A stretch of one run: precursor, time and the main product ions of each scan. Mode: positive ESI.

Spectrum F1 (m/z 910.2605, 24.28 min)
m=281.0435 h=12
m=341.0025 h=19
m=342.0079 h=16
m=343.0274 h=26
m=344.0293 h=11
m=355.0565 h=30
m=356.0660 h=25
m=357.0639 h=54
m=358.0761 h=17
m=429.0880 h=42
m=430.1110 h=46
m=431.0767 h=100
m=432.0759 h=42
m=433.0526 h=33

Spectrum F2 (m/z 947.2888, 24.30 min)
m=714.8567 h=12
m=759.5382 h=11
m=802.0050 h=18
m=885.8550 h=10
m=886.9193 h=14
m=887.9132 h=9
m=888.9254 h=12
m=902.9740 h=11
m=910.8205 h=22
m=911.8583 h=27
m=928.2434 h=13
m=928.9455 h=100
m=929.8065 h=96
m=931.0991 h=10

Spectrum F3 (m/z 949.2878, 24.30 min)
m=292.2414 h=15
m=606.9135 h=14
m=722.7404 h=23
m=761.5999 h=17
m=810.8514 h=16
m=827.6008 h=24
m=846.7106 h=18
m=889.1818 h=22
m=912.9442 h=35
m=913.8188 h=19
m=915.0380 h=44
m=930.9235 h=100
m=931.8735 h=48
m=933.1852 h=19

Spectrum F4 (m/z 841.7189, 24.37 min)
m=184.0574 h=100
m=781.5306 h=7
m=782.5925 h=6
m=822.9399 h=10
m=823.7836 h=30

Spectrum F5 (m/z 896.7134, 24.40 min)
m=184.0351 h=100
m=632.5310 h=8
m=808.9182 h=5
m=835.0274 h=5
m=836.7510 h=9
m=837.8332 h=4
m=838.8933 h=5
m=850.8068 h=6
m=851.8796 h=5
m=860.1896 h=5
m=860.9785 h=4
m=877.9453 h=46
m=878.8903 h=51
m=879.8132 h=8

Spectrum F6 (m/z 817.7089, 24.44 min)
m=184.0635 h=100
m=185.0501 h=22
m=186.0097 h=7
m=798.8395 h=6
m=799.7692 h=24

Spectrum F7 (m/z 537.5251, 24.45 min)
m=123.0777 h=12
m=127.1263 h=17
m=155.1646 h=21
m=169.1601 h=20
m=239.2112 h=21
m=263.3075 h=39
m=281.2304 h=80
m=297.3199 h=30
m=477.3105 h=28
m=481.2241 h=15
m=501.4340 h=27
m=518.7919 h=33
m=519.4366 h=100
m=520.3967 h=26

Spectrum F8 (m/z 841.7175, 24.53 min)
m=184.0221 h=100
m=700.5434 h=8
m=781.8378 h=7
m=782.8155 h=6
m=783.9736 h=3
m=795.8370 h=4
m=805.6487 h=7
m=822.9761 h=16
m=823.8240 h=57
m=824.8810 h=5

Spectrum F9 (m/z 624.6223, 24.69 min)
m=337.2698 h=15
m=338.3156 h=8
m=340.3772 h=4
m=512.3585 h=8
m=564.4821 h=7
m=567.5154 h=18
m=568.3758 h=90
m=578.5729 h=5
m=588.5882 h=7
m=589.5740 h=4
m=605.3788 h=5
m=606.5909 h=100
m=607.4431 h=17
m=615.4099 h=7

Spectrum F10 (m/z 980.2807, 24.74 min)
m=149.0456 h=81
m=221.0856 h=75
m=225.0441 h=65
m=239.0963 h=51
m=281.0526 h=59
m=285.0112 h=33
m=299.0633 h=100
m=300.0637 h=39
m=341.0196 h=50
m=355.0718 h=74
m=356.0724 h=45
m=359.0304 h=89
m=360.0308 h=43
m=415.0388 h=36

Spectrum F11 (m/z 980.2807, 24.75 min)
m=149.0458 h=70
m=167.0565 h=19
m=221.0858 h=70
m=225.0443 h=57
m=239.0965 h=49
m=281.0528 h=61
m=285.0114 h=31
m=299.0635 h=100
m=341.0200 h=52
m=344.9786 h=17
m=355.0722 h=91
m=359.0306 h=92
m=415.0392 h=44
m=429.0913 h=25

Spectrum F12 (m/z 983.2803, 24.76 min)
m=149.0456 h=100
m=221.0854 h=90
m=225.0439 h=71
m=239.0960 h=60
m=281.0520 h=64
m=299.0630 h=97
m=300.0637 h=56
m=301.0607 h=48
m=355.0718 h=64
m=356.0719 h=56
m=357.0694 h=47
m=359.0301 h=79
m=360.0301 h=59
m=361.0276 h=59

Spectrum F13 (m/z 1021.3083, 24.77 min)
m=109.1017 h=47
m=184.0745 h=68
m=300.7078 h=42
m=300.7373 h=53
m=358.0603 h=45
m=628.3521 h=47
m=632.5192 h=42
m=660.6113 h=44
m=698.4984 h=48
m=777.9871 h=54
m=797.5920 h=47
m=832.0844 h=43
m=994.8674 h=59
m=1002.9496 h=100

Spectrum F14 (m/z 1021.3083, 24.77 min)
m=282.3057 h=8
m=849.8257 h=10
m=891.5522 h=12
m=916.8926 h=7
m=933.0292 h=7
m=946.7045 h=8
m=975.7485 h=14
m=979.1134 h=7
m=984.8011 h=9
m=985.9733 h=26
m=992.7867 h=9
m=1002.3076 h=11
m=1003.0100 h=100
m=1003.9372 h=39

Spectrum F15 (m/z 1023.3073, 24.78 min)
m=209.1010 h=9
m=406.4315 h=9
m=836.8693 h=10
m=864.9715 h=16
m=866.0532 h=12
m=911.0427 h=12
m=962.8315 h=12
m=977.1251 h=17
m=979.2070 h=19
m=988.1255 h=18
m=989.1595 h=17
m=992.9092 h=11
m=1005.0165 h=100
m=1006.0035 h=61

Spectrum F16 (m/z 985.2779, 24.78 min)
m=149.0454 h=100
m=151.0423 h=45
m=221.0853 h=67
m=223.0820 h=51
m=225.0438 h=67
m=239.0964 h=64
m=299.0635 h=77
m=300.0632 h=53
m=301.0609 h=85
m=356.0720 h=56
m=357.0684 h=81
m=358.0703 h=49
m=361.0278 h=73
m=362.0281 h=48

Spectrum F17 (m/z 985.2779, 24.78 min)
m=280.9980 h=61
m=282.0282 h=54
m=283.0171 h=65
m=357.0779 h=36
m=358.0614 h=36
m=429.1174 h=31
m=430.1440 h=47
m=431.1059 h=100
m=432.0855 h=60
m=433.0991 h=40
m=504.2044 h=40
m=505.1331 h=58
m=506.1390 h=72
m=507.1256 h=32

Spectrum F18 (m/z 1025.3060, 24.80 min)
m=184.0743 h=100
m=1006.9379 h=8

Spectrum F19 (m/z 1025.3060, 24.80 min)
m=718.6129 h=6
m=828.9391 h=7
m=937.1168 h=8
m=937.9474 h=8
m=963.0213 h=13
m=964.3867 h=8
m=965.0395 h=12
m=967.9699 h=7
m=979.0837 h=7
m=980.3866 h=6
m=989.0755 h=14
m=989.8971 h=7
m=1007.0126 h=100
m=1007.9224 h=50

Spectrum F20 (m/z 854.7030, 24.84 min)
m=184.0106 h=100
m=504.3503 h=6
m=713.6944 h=20
m=794.6871 h=15
m=795.6476 h=14
m=796.7866 h=4
m=835.8383 h=21
m=836.7904 h=46
m=837.6042 h=13

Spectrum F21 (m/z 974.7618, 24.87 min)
m=857.0213 h=7
m=886.7780 h=6
m=898.0399 h=7
m=900.1660 h=6
m=912.1413 h=6
m=913.7633 h=14
m=914.7368 h=18
m=915.9927 h=7
m=937.8483 h=14
m=938.9327 h=22
m=939.8884 h=17
m=955.8920 h=83
m=956.8890 h=100
m=957.8628 h=31

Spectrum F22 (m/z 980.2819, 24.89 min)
m=149.0455 h=72
m=167.0563 h=20
m=221.0853 h=63
m=225.0440 h=56
m=239.0960 h=51
m=281.0524 h=56
m=285.0112 h=33
m=299.0630 h=100
m=341.0193 h=51
m=344.9780 h=18
m=355.0717 h=84
m=359.0300 h=86
m=415.0384 h=43
m=429.0894 h=22

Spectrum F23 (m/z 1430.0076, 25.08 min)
m=1051.0150 h=22
m=1223.9274 h=21
m=1296.9708 h=23
m=1355.9767 h=19
m=1360.4528 h=20
m=1370.0382 h=86
m=1372.2886 h=35
m=1386.6862 h=23
m=1393.2531 h=19
m=1393.9775 h=30
m=1411.3314 h=100
m=1412.1512 h=66
m=1412.7675 h=49
m=1413.4705 h=30

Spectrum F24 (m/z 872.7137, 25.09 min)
m=184.0130 h=100
m=812.8174 h=4
m=836.8632 h=3
m=853.8567 h=16
m=854.8036 h=22
m=855.8162 h=3

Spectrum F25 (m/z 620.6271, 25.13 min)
m=250.2540 h=20
m=251.2574 h=27
m=252.2672 h=12
m=253.2730 h=12
m=264.2697 h=68
m=265.2730 h=100
m=266.2775 h=36
m=268.2645 h=4
m=269.2683 h=6
m=282.2804 h=16
m=283.2835 h=21
m=284.2871 h=10
m=354.3741 h=7
m=602.6221 h=19

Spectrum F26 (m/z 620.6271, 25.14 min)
m=250.2971 h=7
m=251.2666 h=9
m=264.2962 h=24
m=265.3013 h=36
m=266.2859 h=18
m=283.2861 h=3
m=590.6938 h=14
m=602.5857 h=100

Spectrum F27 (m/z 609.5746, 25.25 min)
m=137.1055 h=12
m=138.1153 h=6
m=151.0646 h=10
m=152.0771 h=7
m=153.1909 h=5
m=165.2142 h=9
m=194.2475 h=5
m=240.3035 h=4
m=249.1974 h=19
m=250.2948 h=22
m=267.1895 h=77
m=268.2532 h=100
m=269.2707 h=36
m=591.4723 h=15

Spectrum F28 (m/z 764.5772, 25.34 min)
m=623.5345 h=20
m=631.5365 h=6
m=663.4441 h=5
m=686.5929 h=8
m=701.6627 h=7
m=704.7969 h=6
m=706.5370 h=7
m=710.5301 h=6
m=720.0627 h=5
m=728.6964 h=17
m=729.7789 h=12
m=745.7205 h=57
m=746.6927 h=100
m=747.7136 h=36

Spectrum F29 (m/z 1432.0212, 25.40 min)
m=1216.6185 h=28
m=1224.3495 h=23
m=1242.4999 h=20
m=1246.3397 h=21
m=1302.2759 h=32
m=1334.5427 h=24
m=1341.1774 h=27
m=1343.6642 h=25
m=1344.4454 h=24
m=1371.9749 h=20
m=1396.4437 h=37
m=1413.3206 h=100
m=1414.3495 h=91
m=1415.2001 h=37

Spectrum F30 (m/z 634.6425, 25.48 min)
m=264.3181 h=38
m=265.2891 h=48
m=282.3080 h=6
m=283.2649 h=7
m=284.2570 h=5
m=368.4141 h=4
m=369.4352 h=4
m=603.8194 h=3
m=604.6828 h=11
m=614.7741 h=3
m=615.8239 h=29
m=616.6906 h=100

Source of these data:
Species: Homo sapiens
MS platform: LTQ Orbitrap Velos
Study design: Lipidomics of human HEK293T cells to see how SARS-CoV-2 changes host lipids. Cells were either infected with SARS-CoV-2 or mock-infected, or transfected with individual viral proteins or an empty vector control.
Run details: material: cells; strain: HEK293T-ACE2; time: 24 h; treatment: SARS-CoV-2 infection (USA-WA1/2020)
Study: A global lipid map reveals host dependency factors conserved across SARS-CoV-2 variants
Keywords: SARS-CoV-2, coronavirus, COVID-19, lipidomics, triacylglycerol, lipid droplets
